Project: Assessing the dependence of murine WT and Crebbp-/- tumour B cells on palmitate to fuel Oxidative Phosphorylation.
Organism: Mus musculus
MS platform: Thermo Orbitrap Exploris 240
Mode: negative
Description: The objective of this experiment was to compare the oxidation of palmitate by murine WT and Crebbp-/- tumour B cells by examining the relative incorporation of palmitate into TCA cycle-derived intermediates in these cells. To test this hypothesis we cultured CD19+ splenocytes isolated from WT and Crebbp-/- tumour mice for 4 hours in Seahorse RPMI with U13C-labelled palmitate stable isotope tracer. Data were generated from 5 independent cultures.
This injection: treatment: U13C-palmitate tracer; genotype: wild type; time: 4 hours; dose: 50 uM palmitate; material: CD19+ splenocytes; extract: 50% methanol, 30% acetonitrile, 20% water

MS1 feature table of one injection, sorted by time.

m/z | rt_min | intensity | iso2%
134.061 | 2.94 | 6.3e4 | -
505.151 | 2.94 | 5.0e4 | -
395.090 | 2.94 | 4.9e4 | -
73.030 | 2.95 | 5.4e5 | -
206.047 | 2.95 | 5.1e5 | -
106.041 | 2.95 | 2.6e5 | -
79.957 | 2.95 | 9.0e4 | -
91.030 | 2.95 | 5.2e4 | -
227.165 | 2.95 | 4.6e4 | -
281.099 | 2.95 | 3.6e4 | -
155.002 | 2.95 | 3.5e4 | -
165.021 | 2.97 | 9.5e4 | -
110.976 | 2.97 | 5.8e4 | -
242.221 | 2.97 | 4.9e4 | -
159.066 | 2.98 | 3.5e5 | -
168.025 | 2.98 | 1.3e5 | -
272.019 | 2.98 | 1.0e5 | -
312.011 | 3.00 | 7.8e4 | -
116.035 | 3.00 | 3.5e4 | -
83.025 | 3.03 | 9.4e4 | -
166.013 | 3.08 | 5.2e4 | -
356.029 | 3.11 | 1.0e5 | -
266.089 | 3.11 | 3.5e4 | -
461.967 | 3.11 | 3.5e4 | -
134.047 | 3.12 | 1.9e5 | -
79.957 | 3.12 | 1.2e5 | -
166.022 | 3.12 | 5.9e4 | -
477.177 | 3.12 | 5.8e4 | -
588.194 | 3.12 | 5.1e4 | -
106.981 | 3.12 | 4.5e4 | -
377.043 | 3.12 | 3.5e4 | -
170.020 | 3.14 | 3.9e4 | -
377.106 | 3.15 | 2.8e5 | -
188.000 | 3.15 | 1.5e5 | -
355.061 | 3.15 | 9.4e4 | -
167.017 | 3.15 | 6.6e4 | -
339.983 | 3.17 | 1.6e5 | -
167.015 | 3.17 | 3.6e4 | -
227.992 | 3.17 | 3.4e4 | -
417.960 | 3.19 | 5.1e4 | -
166.057 | 3.20 | 7.1e4 | -
166.023 | 3.20 | 4.7e4 | -
166.050 | 3.26 | 5.8e4 | -
196.029 | 3.29 | 5.8e4 | -
181.051 | 3.36 | 1.9e5 | -
165.058 | 3.37 | 1.1e5 | -
116.035 | 3.37 | 4.7e4 | -
172.000 | 3.37 | 3.5e4 | -
166.050 | 3.39 | 7.5e4 | -
160.062 | 3.39 | 4.6e4 | -
411.090 | 3.40 | 5.9e4 | -
654.238 | 3.40 | 3.4e4 | -
80.965 | 3.42 | 7.4e5 | -
89.024 | 3.42 | 7.1e5 | -
332.065 | 3.42 | 4.4e4 | -
232.925 | 3.47 | 1.0e5 | -
166.050 | 3.47 | 6.2e4 | -
261.113 | 3.47 | 3.8e4 | -
199.038 | 3.48 | 7.5e4 | -
141.021 | 3.48 | 4.1e4 | -
154.947 | 3.50 | 8.5e4 | -
312.972 | 3.50 | 4.1e4 | -
220.936 | 3.51 | 6.7e4 | -
343.063 | 3.53 | 1.6e5 | -
173.958 | 3.53 | 5.3e4 | -
156.964 | 3.59 | 1.9e5 | -
174.955 | 3.59 | 3.5e4 | -
164.072 | 3.64 | 9.8e4 | -
243.062 | 3.69 | 6.0e4 | -
306.058 | 3.70 | 1.0e5 | -
286.010 | 3.70 | 4.4e4 | -
254.076 | 3.70 | 4.1e4 | -
235.954 | 3.73 | 2.7e5 | -
146.966 | 3.73 | 2.4e5 | -
251.032 | 3.73 | 2.0e5 | -
444.199 | 3.73 | 2.0e5 | -
484.164 | 3.73 | 9.0e4 | -
462.120 | 3.73 | 4.4e4 | -
237.091 | 3.75 | 5.2e5 | -
313.931 | 3.75 | 1.3e5 | -
339.927 | 3.75 | 8.5e4 | -
291.024 | 3.75 | 3.9e4 | -
273.076 | 3.76 | 5.6e5 | 5
91.040 | 3.76 | 2.5e5 | -
79.957 | 3.76 | 7.9e4 | -
236.005 | 3.76 | 7.3e4 | -
300.120 | 3.76 | 3.9e4 | -
445.202 | 3.79 | 4.9e4 | -
322.069 | 3.79 | 3.4e4 | -
165.058 | 3.86 | 9.9e4 | -
360.071 | 3.89 | 1.0e5 | -
152.002 | 3.90 | 1.4e5 | -
106.041 | 3.90 | 1.3e5 | -
76.988 | 3.92 | 4.0e4 | -
166.050 | 3.93 | 6.1e4 | -
135.031 | 3.95 | 5.8e4 | -
79.957 | 3.97 | 7.1e4 | -
450.175 | 3.97 | 3.9e4 | -
259.921 | 3.97 | 3.7e4 | -
128.035 | 3.98 | 5.4e5 | -
259.073 | 4.00 | 1.5e5 | -
412.060 | 4.00 | 5.0e4 | -
448.179 | 4.01 | 3.5e5 | -
659.267 | 4.01 | 5.8e4 | -
106.041 | 4.03 | 2.1e5 | -
299.066 | 4.03 | 3.9e4 | -
411.057 | 4.04 | 6.1e5 | 11
165.058 | 4.04 | 1.0e5 | -
426.135 | 4.06 | 7.4e4 | -
94.982 | 4.06 | 4.9e4 | -
415.183 | 4.06 | 3.8e4 | -
172.000 | 4.06 | 3.5e4 | -
141.021 | 4.06 | 3.4e4 | -
489.034 | 4.09 | 7.6e4 | -
166.050 | 4.09 | 5.9e4 | -
140.986 | 4.15 | 7.0e4 | -
79.957 | 4.17 | 7.9e4 | -
293.997 | 4.17 | 5.1e4 | -
317.079 | 4.17 | 4.7e4 | -
339.123 | 4.18 | 1.1e5 | -
165.058 | 4.18 | 9.3e4 | -
166.050 | 4.18 | 6.2e4 | -
131.045 | 4.18 | 3.4e4 | -
302.001 | 4.20 | 3.3e5 | -
130.042 | 4.22 | 7.5e4 | -
371.974 | 4.23 | 5.3e4 | -
409.046 | 4.23 | 3.7e4 | -
379.978 | 4.23 | 3.6e4 | -
129.039 | 4.25 | 7.6e4 | -
149.108 | 4.26 | 6.4e5 | -
294.993 | 4.26 | 1.8e5 | -
130.087 | 4.28 | 1.3e5 | -
165.058 | 4.31 | 9.5e4 | -
372.971 | 4.34 | 1.9e5 | -
166.057 | 4.36 | 1.2e5 | -
166.060 | 4.36 | 5.7e4 | -
137.987 | 4.37 | 3.5e4 | -
106.041 | 4.40 | 9.9e4 | -
76.988 | 4.40 | 5.5e4 | -
165.058 | 4.46 | 1.0e5 | -
272.109 | 4.48 | 6.8e4 | -
624.284 | 4.48 | 5.0e4 | -
287.008 | 4.48 | 3.7e4 | -
330.171 | 4.48 | 3.5e4 | -
348.091 | 4.50 | 3.4e4 | -
202.108 | 4.51 | 3.6e4 | -
248.057 | 4.53 | 4.6e4 | -
237.124 | 4.54 | 7.0e5 | -
270.102 | 4.54 | 2.1e5 | -
160.098 | 4.56 | 3.5e4 | -
94.981 | 4.57 | 6.0e4 | -
124.991 | 4.62 | 1.8e5 | -
146.046 | 4.62 | 4.7e4 | -
217.066 | 4.62 | 3.4e4 | -
166.050 | 4.64 | 5.8e4 | -
165.058 | 4.68 | 9.5e4 | -
166.050 | 4.70 | 6.3e4 | -
166.041 | 4.70 | 3.5e4 | -
189.040 | 4.71 | 2.5e5 | -
267.074 | 4.76 | 1.9e5 | -
237.124 | 4.78 | 7.2e5 | -
478.161 | 4.78 | 3.4e4 | -
141.021 | 4.81 | 4.7e4 | -
165.058 | 4.82 | 1.0e5 | -
410.042 | 4.84 | 1.3e5 | -
176.010 | 4.85 | 1.3e5 | -
149.108 | 4.89 | 5.6e5 | -
412.074 | 4.89 | 4.2e4 | -
322.009 | 4.89 | 3.4e4 | -
148.044 | 4.90 | 5.0e4 | -
471.009 | 4.92 | 4.3e4 | -
280.903 | 4.92 | 4.1e4 | -
106.041 | 4.95 | 5.4e5 | -
83.025 | 4.95 | 1.5e5 | -
145.051 | 4.95 | 8.1e4 | -
91.030 | 4.95 | 7.6e4 | -
92.025 | 4.95 | 4.5e4 | -
82.042 | 4.95 | 3.9e4 | -
123.056 | 4.95 | 3.4e4 | -
165.058 | 4.99 | 9.7e4 | -
392.031 | 4.99 | 8.8e4 | -
298.914 | 5.03 | 1.1e5 | -
358.880 | 5.03 | 5.4e4 | -
681.097 | 5.03 | 4.6e4 | -
209.091 | 5.04 | 4.5e4 | -
440.872 | 5.04 | 3.9e4 | -
165.058 | 5.06 | 9.3e4 | -
469.012 | 5.06 | 5.2e4 | -
237.124 | 5.10 | 7.5e5 | -
166.050 | 5.17 | 6.6e4 | -
165.058 | 5.18 | 1.0e5 | -
499.148 | 5.18 | 3.8e4 | -
414.170 | 5.18 | 3.4e4 | -
470.009 | 5.21 | 1.8e5 | -
106.041 | 5.21 | 1.7e5 | -
569.968 | 5.21 | 4.1e4 | -
141.021 | 5.26 | 3.5e4 | -
183.082 | 5.28 | 1.4e5 | -
222.098 | 5.28 | 5.8e4 | -
96.985 | 5.28 | 3.5e4 | -
414.876 | 5.32 | 4.5e4 | -
390.981 | 5.35 | 4.1e4 | -
166.066 | 5.35 | 3.4e4 | -
491.991 | 5.37 | 8.2e4 | -
166.059 | 5.38 | 6.1e4 | -
185.112 | 5.38 | 3.9e4 | -
312.972 | 5.40 | 7.5e4 | -
168.059 | 5.43 | 4.2e4 | -
344.062 | 5.43 | 3.4e4 | -
242.078 | 5.43 | 3.4e4 | -
165.058 | 5.45 | 9.7e4 | -
173.957 | 5.48 | 1.2e5 | -
139.007 | 5.49 | 3.1e5 | -
106.041 | 5.53 | 2.0e5 | -
411.090 | 5.53 | 1.2e5 | -
243.062 | 5.54 | 4.7e4 | -
224.028 | 5.54 | 3.8e4 | -
136.991 | 5.57 | 9.8e4 | -
654.238 | 5.57 | 3.3e4 | -
380.186 | 5.59 | 7.9e4 | -
379.138 | 5.59 | 6.6e4 | -
297.917 | 5.59 | 3.6e4 | -
272.883 | 5.60 | 2.1e5 | -
183.082 | 5.60 | 1.4e5 | -
195.906 | 5.60 | 1.3e5 | -
358.142 | 5.60 | 5.0e4 | -
282.098 | 5.60 | 3.4e4 | -
106.041 | 5.63 | 5.5e5 | -
355.098 | 5.63 | 2.6e5 | -
83.025 | 5.63 | 1.7e5 | -
109.041 | 5.63 | 1.6e5 | -
91.030 | 5.63 | 8.6e4 | -
82.042 | 5.63 | 4.8e4 | -
108.020 | 5.63 | 3.8e4 | -
123.056 | 5.63 | 3.8e4 | -
288.058 | 5.67 | 8.4e4 | -
603.119 | 5.67 | 6.5e4 | -
141.021 | 5.67 | 3.5e4 | -
254.015 | 5.68 | 1.7e5 | -
174.955 | 5.70 | 8.7e4 | -
292.016 | 5.70 | 4.8e4 | -
184.109 | 5.70 | 3.9e4 | -
345.060 | 5.70 | 3.4e4 | -
154.947 | 5.71 | 2.1e5 | -
421.041 | 5.71 | 4.2e4 | -
343.063 | 5.73 | 4.1e5 | -
320.895 | 5.73 | 3.8e4 | -
298.087 | 5.74 | 2.5e5 | -
335.210 | 5.74 | 8.1e4 | -
116.072 | 5.74 | 7.9e4 | -
210.932 | 5.74 | 3.4e4 | -
377.142 | 5.77 | 6.4e5 | -
527.133 | 5.77 | 4.7e4 | -
183.082 | 5.79 | 2.5e5 | -
125.125 | 5.79 | 1.9e5 | -
444.199 | 5.79 | 1.2e5 | -
366.035 | 5.79 | 1.0e5 | -
167.054 | 5.79 | 7.6e4 | -
310.902 | 5.79 | 7.5e4 | -
313.931 | 5.79 | 6.5e4 | -
164.035 | 5.79 | 5.2e4 | -
194.940 | 5.79 | 5.0e4 | -
292.891 | 5.79 | 4.9e4 | -
123.116 | 5.81 | 1.1e5 | -
172.000 | 5.81 | 4.7e4 | -
172.993 | 5.82 | 6.8e4 | -
95.980 | 5.84 | 1.9e5 | -
165.058 | 5.84 | 1.0e5 | -
166.050 | 5.84 | 6.0e4 | -
79.957 | 5.85 | 8.9e4 | -
292.005 | 5.87 | 1.3e5 | -
330.861 | 5.88 | 2.2e5 | 109
290.007 | 5.88 | 1.4e5 | -
255.882 | 5.88 | 8.9e4 | -
253.884 | 5.88 | 8.6e4 | -
303.681 | 5.88 | 3.7e4 | -
142.917 | 5.90 | 2.2e5 | -
140.919 | 5.90 | 2.1e5 | -
270.946 | 5.91 | 5.7e5 | 101
461.129 | 5.91 | 9.5e4 | 96
256.879 | 5.91 | 6.0e4 | -
269.961 | 5.91 | 5.3e4 | -
267.962 | 5.91 | 3.6e4 | -
222.765 | 5.93 | 7.0e4 | -
224.763 | 5.93 | 5.1e4 | -
271.960 | 5.93 | 4.4e4 | -
252.935 | 5.95 | 4.5e4 | -
250.037 | 5.98 | 1.9e5 | -
151.061 | 5.99 | 9.2e4 | -
118.051 | 5.99 | 7.1e4 | -
333.012 | 6.01 | 4.0e4 | -
284.024 | 6.01 | 3.7e4 | -
165.058 | 6.02 | 1.0e5 | -
165.019 | 6.04 | 3.0e5 | -
325.144 | 6.04 | 7.0e4 | -
96.977 | 6.05 | 1.3e5 | -
288.021 | 6.05 | 7.5e4 | -
90.971 | 6.05 | 6.1e4 | -
162.960 | 6.05 | 4.0e4 | -
114.056 | 6.07 | 4.3e5 | -
179.035 | 6.07 | 3.8e4 | -
412.074 | 6.07 | 3.5e4 | -
96.970 | 6.10 | 7.3e5 | -
166.051 | 6.10 | 5.4e4 | -
224.013 | 6.13 | 3.3e5 | -
226.010 | 6.13 | 8.0e4 | -
264.005 | 6.13 | 5.6e4 | -
316.880 | 6.13 | 3.7e4 | -
106.041 | 6.15 | 1.2e5 | -
435.101 | 6.15 | 6.8e4 | -
172.830 | 6.16 | 5.7e4 | -
130.023 | 6.16 | 3.9e4 | -
140.072 | 6.18 | 1.3e5 | -
168.836 | 6.18 | 5.9e4 | -
523.996 | 6.18 | 5.1e4 | -
329.124 | 6.18 | 5.0e4 | -
173.829 | 6.18 | 4.3e4 | -
281.972 | 6.18 | 3.6e4 | -
173.009 | 6.19 | 1.8e5 | -
165.058 | 6.19 | 9.7e4 | -
308.057 | 6.19 | 9.1e4 | -
187.098 | 6.19 | 8.6e4 | -
171.831 | 6.19 | 7.9e4 | -
189.004 | 6.19 | 5.3e4 | -
191.035 | 6.19 | 4.6e4 | -
544.003 | 6.19 | 3.6e4 | -
208.986 | 6.21 | 3.2e5 | -
268.901 | 6.21 | 1.4e5 | -
210.983 | 6.21 | 1.1e5 | -
170.833 | 6.21 | 8.3e4 | -
171.832 | 6.21 | 7.7e4 | -
311.114 | 6.21 | 7.0e4 | -
422.159 | 6.21 | 6.9e4 | -
326.124 | 6.21 | 3.5e4 | -
191.020 | 6.23 | 5.6e5 | -
197.808 | 6.23 | 3.6e5 | -
195.811 | 6.23 | 2.7e5 | -
199.805 | 6.23 | 2.3e5 | -
294.993 | 6.23 | 2.0e5 | -
215.056 | 6.23 | 1.4e5 | -
209.030 | 6.23 | 1.0e5 | -
243.087 | 6.23 | 1.0e5 | -
726.192 | 6.23 | 8.4e4 | -
270.898 | 6.23 | 6.8e4 | -
542.007 | 6.23 | 6.4e4 | -
216.088 | 6.23 | 6.2e4 | -
293.997 | 6.23 | 5.3e4 | -
189.077 | 6.23 | 4.6e4 | -
388.877 | 6.23 | 4.6e4 | -
417.180 | 6.24 | 5.8e5 | 39
457.145 | 6.24 | 4.8e5 | -
130.957 | 6.24 | 2.4e5 | -
167.837 | 6.24 | 2.4e5 | -
226.013 | 6.24 | 2.0e5 | -
310.130 | 6.24 | 1.4e5 | -
668.233 | 6.24 | 1.4e5 | 48
273.101 | 6.24 | 1.3e5 | -
132.954 | 6.24 | 1.1e5 | -
328.168 | 6.24 | 1.0e5 | -
728.188 | 6.24 | 7.3e4 | -
244.119 | 6.24 | 6.2e4 | -
329.153 | 6.24 | 5.8e4 | -
786.147 | 6.24 | 5.5e4 | -
135.895 | 6.24 | 4.0e4 | -
208.929 | 6.24 | 4.0e4 | -
201.040 | 6.24 | 3.9e4 | -
217.108 | 6.24 | 3.8e4 | -
203.056 | 6.24 | 3.8e4 | -
296.114 | 6.24 | 3.7e4 | -
446.019 | 6.24 | 3.7e4 | -
515.104 | 6.26 | 3.2e5 | 83
147.030 | 6.26 | 2.7e5 | -
169.834 | 6.26 | 2.2e5 | -
212.928 | 6.26 | 2.1e5 | -
575.059 | 6.26 | 1.7e5 | -
573.062 | 6.26 | 1.3e5 | -
133.051 | 6.26 | 1.0e5 | -
242.103 | 6.26 | 8.1e4 | -
228.009 | 6.26 | 6.7e4 | -
190.036 | 6.26 | 5.8e4 | -
321.987 | 6.26 | 5.2e4 | -
330.166 | 6.26 | 4.0e4 | -
204.051 | 6.26 | 3.9e4 | -
312.145 | 6.26 | 3.5e4 | -
232.925 | 6.27 | 7.4e5 | -
287.912 | 6.27 | 3.5e5 | 37
290.906 | 6.27 | 8.4e4 | -
244.023 | 6.27 | 5.3e4 | -
206.031 | 6.27 | 5.3e4 | -
423.927 | 6.27 | 5.3e4 | -
379.945 | 6.27 | 4.2e4 | -
275.098 | 6.27 | 3.9e4 | -
259.082 | 6.27 | 3.8e4 | -
202.072 | 6.27 | 3.5e4 | -
635.015 | 6.27 | 3.4e4 | -
336.898 | 6.29 | 3.9e5 | 17
364.889 | 6.29 | 1.5e5 | 51
233.924 | 6.29 | 1.1e5 | -
335.902 | 6.29 | 1.1e5 | -
234.921 | 6.29 | 6.5e4 | -
